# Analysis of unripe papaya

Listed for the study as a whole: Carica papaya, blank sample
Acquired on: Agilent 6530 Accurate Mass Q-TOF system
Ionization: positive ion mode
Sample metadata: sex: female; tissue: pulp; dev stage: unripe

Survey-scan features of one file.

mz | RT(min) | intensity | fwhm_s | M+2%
57.070 | 40.32 | 1.4e3 | 6 | -
71.086 | 40.32 | 3.1e3 | 8 | -
465.333 | 40.32 | 2.4e3 | 13 | -
172.094 | 40.34 | 1.5e3 | 2 | -
394.295 | 40.34 | 2.0e3 | 7 | -
280.160 | 40.35 | 1.9e3 | 4 | -
315.251 | 40.36 | 1.9e3 | 17 | -
423.328 | 40.36 | 1.5e3 | 7 | -
340.391 | 40.40 | 2.1e3 | 17 | -
465.336 | 40.40 | 1.8e3 | 7 | -
965.614 | 40.40 | 1.5e3 | 21 | -
473.316 | 40.41 | 1.4e3 | 6 | -
664.463 | 40.43 | 1.4e3 | 22 | -
369.425 | 40.44 | 2.6e3 | 52 | -
226.179 | 40.44 | 1.3e3 | 16 | -
656.544 | 40.45 | 1.4e3 | 4 | -
371.311 | 40.47 | 1.4e3 | 3 | -
671.469 | 40.47 | 1.4e3 | 7 | -
670.549 | 40.48 | 1.6e3 | 5 | -
488.396 | 40.48 | 2.1e3 | 1 | -
130.050 | 40.50 | 1.8e3 | 32 | -
670.465 | 40.51 | 2.9e3 | 12 | -
684.562 | 40.51 | 1.7e3 | 14 | -
539.157 | 40.54 | 2.1e3 | 2 | -
670.547 | 40.54 | 1.7e3 | 6 | -
185.115 | 40.55 | 1.8e3 | 8 | -
700.571 | 40.59 | 1.3e3 | 15 | -
663.456 | 40.60 | 2.4e3 | 60 | -
726.614 | 40.60 | 1.9e3 | 48 | -
712.600 | 40.61 | 2.3e3 | 24 | -
114.091 | 40.63 | 1.3e3 | 22 | -
172.097 | 40.64 | 2.0e3 | 27 | -
391.434 | 40.65 | 2.1e3 | 2 | -
698.585 | 40.66 | 2.1e3 | 42 | -
629.378 | 40.66 | 1.3e3 | 24 | -
450.343 | 40.66 | 1.3e3 | 2 | -
340.389 | 40.66 | 1.5e3 | 1 | -
670.544 | 40.67 | 1.5e3 | 2 | -
664.458 | 40.68 | 1.4e3 | 7 | -
244.189 | 40.70 | 1.3e3 | 28 | -
628.373 | 40.74 | 2.5e3 | 33 | -
670.554 | 40.74 | 1.3e3 | 5 | -
163.130 | 40.75 | 2.7e3 | 80 | -
422.320 | 40.76 | 1.6e3 | 3 | -
762.213 | 40.76 | 1.3e3 | 32 | -
656.541 | 40.76 | 1.6e3 | 24 | -
122.095 | 40.77 | 1.4e3 | 10 | -
713.597 | 40.81 | 1.4e3 | 7 | -
338.340 | 40.85 | 2.1e3 | 14 | -
705.209 | 40.85 | 1.8e3 | 7 | -
340.390 | 40.86 | 1.5e3 | 9 | -
704.208 | 40.87 | 3.4e3 | 8 | -
670.555 | 40.87 | 1.4e3 | 11 | -
239.128 | 40.90 | 3.9e3 | 56 | -
279.224 | 40.90 | 1.4e3 | 6 | -
172.097 | 40.92 | 2.0e3 | 8 | -
656.542 | 40.93 | 1.5e3 | 19 | -
452.322 | 40.93 | 1.3e3 | 7 | -
663.459 | 40.94 | 1.3e3 | 4 | -
312.334 | 40.95 | 1.4e3 | 4 | -
684.567 | 40.96 | 1.3e3 | 7 | -
393.288 | 40.98 | 1.3e3 | 7 | -
398.230 | 40.99 | 2.0e3 | 22 | -
226.178 | 40.99 | 1.6e3 | 33 | -
672.512 | 41.00 | 1.6e3 | 7 | -
130.050 | 41.01 | 1.8e3 | 52 | -
569.456 | 41.02 | 2.4e3 | 29 | -
112.086 | 41.02 | 1.7e3 | 62 | -
684.567 | 41.05 | 1.4e3 | 5 | -
279.226 | 41.05 | 1.3e3 | 8 | -
405.299 | 41.06 | 1.4e3 | 15 | -
244.189 | 41.06 | 1.3e3 | 19 | -
581.383 | 41.06 | 1.6e3 | 7 | -
230.245 | 41.06 | 1.3e3 | 8 | -
957.627 | 41.09 | 2.1e3 | 11 | -
449.336 | 41.09 | 2.0e3 | 16 | -
961.586 | 41.09 | 1.4e3 | 11 | -
956.624 | 41.10 | 3.6e3 | 12 | -
428.375 | 41.10 | 1.8e3 | 2 | -
531.436 | 41.10 | 1.7e3 | 6 | -
172.097 | 41.11 | 2.0e3 | 10 | -
518.428 | 41.15 | 1.7e3 | 16 | -
672.509 | 41.15 | 1.5e3 | 11 | -
405.302 | 41.15 | 1.3e3 | 12 | -
175.106 | 41.15 | 1.3e3 | 3 | -
531.440 | 41.16 | 1.8e3 | 13 | -
355.284 | 41.16 | 1.4e3 | 8 | -
537.357 | 41.19 | 1.6e3 | 4 | -
676.674 | 41.20 | 3.8e3 | 9 | -
228.194 | 41.21 | 3.3e3 | 29 | -
114.091 | 41.21 | 1.3e3 | 21 | -
339.487 | 41.21 | 1.5e3 | 3 | -
537.350 | 41.22 | 1.5e3 | 5 | -
428.378 | 41.25 | 1.8e3 | 12 | -
448.349 | 41.25 | 1.3e3 | 4 | -
537.355 | 41.25 | 1.8e3 | 12 | -
746.554 | 41.25 | 1.4e3 | 3 | -
226.177 | 41.27 | 1.3e3 | 2 | -
447.344 | 41.27 | 3.6e3 | 17 | -
339.487 | 41.27 | 1.4e3 | 1 | -
